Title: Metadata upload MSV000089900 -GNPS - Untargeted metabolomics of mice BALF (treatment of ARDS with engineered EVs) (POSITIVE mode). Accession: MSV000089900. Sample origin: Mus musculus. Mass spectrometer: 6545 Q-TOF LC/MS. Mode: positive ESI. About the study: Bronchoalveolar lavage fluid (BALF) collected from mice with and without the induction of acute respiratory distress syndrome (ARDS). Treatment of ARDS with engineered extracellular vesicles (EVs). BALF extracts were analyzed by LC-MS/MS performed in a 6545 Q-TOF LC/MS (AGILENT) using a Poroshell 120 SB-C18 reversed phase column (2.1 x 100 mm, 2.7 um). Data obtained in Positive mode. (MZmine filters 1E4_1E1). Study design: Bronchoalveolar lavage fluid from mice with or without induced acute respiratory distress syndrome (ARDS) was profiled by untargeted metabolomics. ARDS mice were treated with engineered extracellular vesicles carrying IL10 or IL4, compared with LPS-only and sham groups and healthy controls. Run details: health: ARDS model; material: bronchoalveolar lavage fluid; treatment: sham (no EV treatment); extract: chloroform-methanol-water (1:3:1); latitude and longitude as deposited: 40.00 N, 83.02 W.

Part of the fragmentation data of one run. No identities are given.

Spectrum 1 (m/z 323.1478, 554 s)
121.0624 <11>
123.0282 <7>
123.0408 <10>
125.0110 <21>
127.0209 <7>
127.1144 <8>
178.0725 <10>
187.1102 <8>
191.0734 <12>
193.0813 <9>
229.0576 <18>
235.1336 <21>
238.9277 <7>
240.9017 <12>
242.9185 <7>
243.1030 <13>
259.0277 <9>
262.1445 <7>
262.8927 <8>
272.9057 <9>
276.1546 <9>
276.8830 <15>
291.0798 <11>
291.1217 <7>
296.1465 <8>
304.8465 <11>
305.1351 <7>
323.1472 <100>

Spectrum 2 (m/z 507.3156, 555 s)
82.9463 <2>
98.0949 <4>
123.0402 <2>
134.0700 <2>
142.0646 <2>
180.0770 <1>
214.0891 <2>
215.1373 <3>
233.0560 <3>
237.1424 <1>
259.1272 <2>
267.1014 <2>
289.1992 <2>
301.0042 <1>
305.1495 <1>
340.1226 <1>
374.0981 <1>
399.0972 <2>
414.8985 <1>
416.7045 <4>
423.0245 <2>
424.8168 <1>
438.8615 <1>
443.8043 <2>
449.2163 <2>
475.3279 <2>
488.8292 <2>
507.3158 <100>

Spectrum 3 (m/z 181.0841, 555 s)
84.9592 <1>
116.9855 <12>
117.9895 <2>
130.9619 <3>
137.9538 <5>
148.9678 <2>
149.0126 <12>
150.9645 <5>
150.9895 <1>
152.9047 <3>
156.9227 <2>
161.0296 <4>
162.9348 <5>
162.9891 <4>
163.0149 <3>
181.0839 <100>

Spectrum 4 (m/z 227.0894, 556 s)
93.0686 <2>
134.0923 <5>
149.0480 <3>
180.9464 <4>
185.8928 <8>
194.9377 <7>
194.9596 <8>
198.9295 <4>
208.9508 <9>
209.0068 <3>
209.1241 <3>
227.0898 <100>

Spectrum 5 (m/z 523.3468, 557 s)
113.0596 <2>
173.1300 <2>
234.1096 <2>
408.8255 <2>
458.8976 <2>
491.3201 <39>
523.3477 <100>

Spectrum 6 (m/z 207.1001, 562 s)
56.9632 <21>
84.9604 <100>
97.9880 <16>
124.9632 <19>
128.9685 <20>
130.9744 <12>
142.9282 <10>
148.0783 <39>
149.0984 <20>
154.9671 <26>
156.9555 <18>
156.9702 <18>
172.9401 <5>
174.9817 <26>
188.9813 <36>
189.1060 <25>
197.8906 <16>
207.0985 <21>

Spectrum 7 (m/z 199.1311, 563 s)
58.9575 <12>
82.0669 <28>
84.9610 <33>
100.1106 <20>
100.9683 <7>
104.9559 <22>
120.9520 <31>
120.9863 <6>
132.9512 <29>
148.9491 <64>
152.9055 <20>
159.9274 <11>
166.9554 <25>
168.9834 <13>
181.0527 <96>
182.9177 <56>
199.1291 <100>

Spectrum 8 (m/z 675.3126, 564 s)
472.9474 <2>
491.7326 <2>
629.3063 <29>
630.3136 <3>
652.3340 <1>
662.7088 <2>
667.1871 <2>
670.8027 <7>
671.3611 <5>
673.0114 <14>
673.1885 <8>
673.3242 <1>
675.3140 <100>

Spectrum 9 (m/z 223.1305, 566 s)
70.9826 <100>
71.0041 <10>
84.9593 <44>
104.9633 <16>
105.0347 <44>
123.0787 <49>
125.0076 <60>
125.0285 <10>
134.9406 <24>
169.9099 <44>
178.1593 <38>
179.9861 <26>
186.9787 <10>
190.0163 <28>
190.9530 <8>
198.9208 <25>

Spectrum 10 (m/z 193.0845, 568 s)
68.0549 <19>
84.9607 <100>
86.0648 <6>
107.0419 <7>
121.0302 <23>
131.0074 <30>
135.0142 <24>
140.9367 <26>
156.9529 <6>
160.9921 <22>
161.0185 <17>
162.9805 <15>
172.8819 <11>
174.9526 <18>
174.9732 <8>
175.0352 <8>

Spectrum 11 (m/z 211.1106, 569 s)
70.0706 <21>
70.9803 <25>
76.9285 <15>
84.9581 <21>
93.0687 <12>
98.9899 <4>
100.0735 <8>
109.1001 <7>
116.9871 <4>
131.0887 <14>
133.0620 <23>
146.9597 <23>
147.0023 <1>
148.9344 <13>
148.9483 <9>
150.0561 <10>
151.0346 <9>
167.0884 <3>
167.9446 <6>
174.9549 <13>
178.9550 <4>
180.9876 <8>
192.9354 <26>
193.0720 <8>
211.1119 <100>

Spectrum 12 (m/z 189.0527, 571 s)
69.0690 <88>
71.0452 <5>
84.9585 <37>
85.0240 <20>
95.0338 <41>
109.1022 <77>
111.0784 <60>
111.1064 <4>
112.9714 <45>
112.9927 <7>
114.9195 <100>
129.0175 <73>
133.9834 <74>
136.9415 <39>
152.9764 <19>
154.9510 <49>
154.9894 <7>
156.9312 <23>
160.9354 <14>
170.9302 <23>
171.0463 <29>

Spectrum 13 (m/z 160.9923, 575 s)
56.9648 <13>
68.9820 <18>
84.9575 <18>
85.0242 <4>
95.0466 <5>
101.0085 <4>
116.9317 <5>
117.0016 <100>
133.1019 <4>
160.9910 <55>

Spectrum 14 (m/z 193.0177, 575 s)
56.9657 <9>
84.9598 <15>
105.0301 <9>
117.0018 <22>
128.9655 <7>
131.0099 <4>
132.9023 <6>
142.9529 <12>
147.9240 <4>
160.9908 <100>
174.9622 <6>
175.1091 <7>

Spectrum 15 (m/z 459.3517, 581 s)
73.0661 <7>
89.0604 <11>
90.0630 <5>
93.0688 <3>
95.0844 <4>
97.0646 <6>
132.0630 <11>
137.0594 <3>
137.1088 <2>
141.0694 <4>
147.1165 <7>
150.0386 <6>
152.0463 <5>
174.1483 <1>
195.0954 <2>
230.0672 <4>
308.9476 <5>
319.0120 <5>
330.1284 <2>
344.2115 <5>
352.3185 <2>
355.2034 <5>
391.2709 <1>
402.8391 <2>
408.7635 <2>
442.0192 <2>
442.7750 <9>
459.3521 <100>

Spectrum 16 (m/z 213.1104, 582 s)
69.0691 <31>
81.0319 <77>
83.0833 <20>
84.9599 <57>
86.0589 <61>
86.0937 <4>
100.1151 <14>
104.9939 <74>
105.0298 <6>
123.0785 <10>
134.9396 <93>
138.0859 <30>
138.1157 <5>
141.1131 <31>
148.9996 <45>
150.9640 <25>
163.0107 <56>
180.9460 <12>
180.9898 <18>
182.1560 <18>
182.9295 <10>
199.1806 <39>
207.0794 <5>
213.1108 <100>

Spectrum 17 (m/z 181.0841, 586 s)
56.9627 <25>
84.9597 <72>
85.9551 <24>
85.9685 <5>
93.0451 <5>
106.9885 <63>
107.0090 <9>
116.9851 <65>
117.0173 <5>
121.0001 <18>
134.9426 <100>
162.9347 <29>
163.0185 <10>

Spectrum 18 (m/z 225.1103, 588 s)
84.9591 <57>
97.9657 <19>
105.0684 <42>
121.0672 <54>
123.0801 <20>
128.9070 <34>
140.9869 <18>
141.0862 <24>
146.9361 <28>
160.9410 <34>
160.9889 <9>
164.9966 <12>
165.0176 <29>
166.0635 <57>
169.0904 <12>
172.9391 <19>
173.9374 <17>
178.2120 <10>
178.9458 <19>
178.9836 <26>
183.0909 <100>
188.9458 <87>
195.0038 <48>
196.9664 <31>
206.9466 <29>
207.0988 <12>
221.0832 <8>
225.1094 <31>

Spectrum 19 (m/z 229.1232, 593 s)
85.0778 <5>
111.0781 <41>
123.0776 <50>
150.9741 <24>
166.9436 <11>
178.9316 <16>
178.9696 <4>
183.0669 <59>
209.1618 <44>
229.1209 <100>

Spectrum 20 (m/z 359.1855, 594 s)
185.1114 <1>
197.1156 <2>
291.0582 <1>
326.9375 <1>
327.0236 <1>
327.1172 <1>
327.9284 <1>
341.1141 <2>
359.1845 <100>

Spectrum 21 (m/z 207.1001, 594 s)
84.9596 <16>
107.0094 <100>
128.9640 <11>
135.0656 <7>
142.9562 <8>
162.8914 <12>
172.1152 <49>
175.0069 <5>
181.9143 <4>

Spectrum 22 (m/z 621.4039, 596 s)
321.1360 <2>
321.1800 <2>
388.4700 <1>
544.9421 <4>
601.9632 <1>
610.9120 <4>
611.2567 <4>
615.3018 <4>
616.1586 <4>
616.2629 <1>
617.6717 <2>
618.1113 <1>
618.3130 <1>
619.0426 <4>
619.1321 <1>
619.2078 <2>
619.3651 <3>
621.4026 <100>

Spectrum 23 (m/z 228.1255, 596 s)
116.0869 <1>
152.0635 <6>
177.9850 <8>
186.9690 <3>
195.9766 <4>
196.9557 <8>
196.9875 <1>
228.1263 <100>

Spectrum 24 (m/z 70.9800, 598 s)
70.9807 <32>
71.0497 <100>
71.0949 <1>

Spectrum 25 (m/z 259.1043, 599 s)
73.0654 <100>
84.9593 <53>
85.9629 <22>
123.0627 <14>
133.0981 <27>
143.0580 <15>
151.0052 <44>
159.0518 <36>
164.8708 <11>
166.9994 <7>
171.0489 <8>
176.9605 <14>
177.0744 <13>
180.9365 <13>
180.9519 <10>
193.0541 <5>
195.1226 <16>
199.0765 <9>
208.9029 <12>
210.8799 <13>
213.0967 <12>
214.1004 <10>
215.1076 <21>
217.0904 <83>
220.9747 <10>
223.9319 <6>
231.1078 <11>
240.9403 <23>

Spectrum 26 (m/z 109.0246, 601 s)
76.9269 <3>
79.0133 <20>
80.9198 <9>
84.9601 <21>
91.0641 <3>
93.0094 <11>
93.0313 <2>
98.9761 <3>
109.0255 <100>

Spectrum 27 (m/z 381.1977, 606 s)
254.1380 <2>
345.1978 <1>
363.8851 <1>
373.2158 <13>
373.7200 <1>
374.0637 <1>
381.1985 <100>

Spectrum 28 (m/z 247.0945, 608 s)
55.0183 <48>
56.8911 <12>
56.9627 <9>
84.9618 <81>
84.9972 <48>
102.9452 <34>
113.0274 <50>
140.9127 <35>
142.9813 <37>
143.0326 <51>
143.1432 <6>
156.9928 <14>
159.9583 <16>
164.9605 <46>
170.9257 <100>
179.0026 <34>
181.0340 <45>
182.8772 <61>
182.9526 <49>
185.0809 <66>
188.9271 <18>
189.0322 <8>
189.9714 <10>
201.0813 <97>
211.0033 <84>
214.9154 <33>
221.8195 <57>
229.0675 <30>

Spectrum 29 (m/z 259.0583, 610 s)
165.0261 <7>
165.0525 <1>
226.9212 <12>
227.0149 <1>
227.0569 <4>
227.0983 <4>
228.0309 <1>
242.8632 <10>
259.0583 <100>

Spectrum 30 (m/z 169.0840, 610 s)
81.0666 <7>
87.0128 <7>
88.9530 <6>
88.9952 <6>
90.9488 <15>
92.9979 <9>
101.9472 <7>
102.9271 <7>
103.0134 <16>
106.9411 <19>
107.0832 <14>
108.9696 <5>
111.0401 <11>
118.9190 <35>
119.0080 <41>
132.9161 <10>
133.0225 <5>
136.9307 <100>
150.9426 <7>
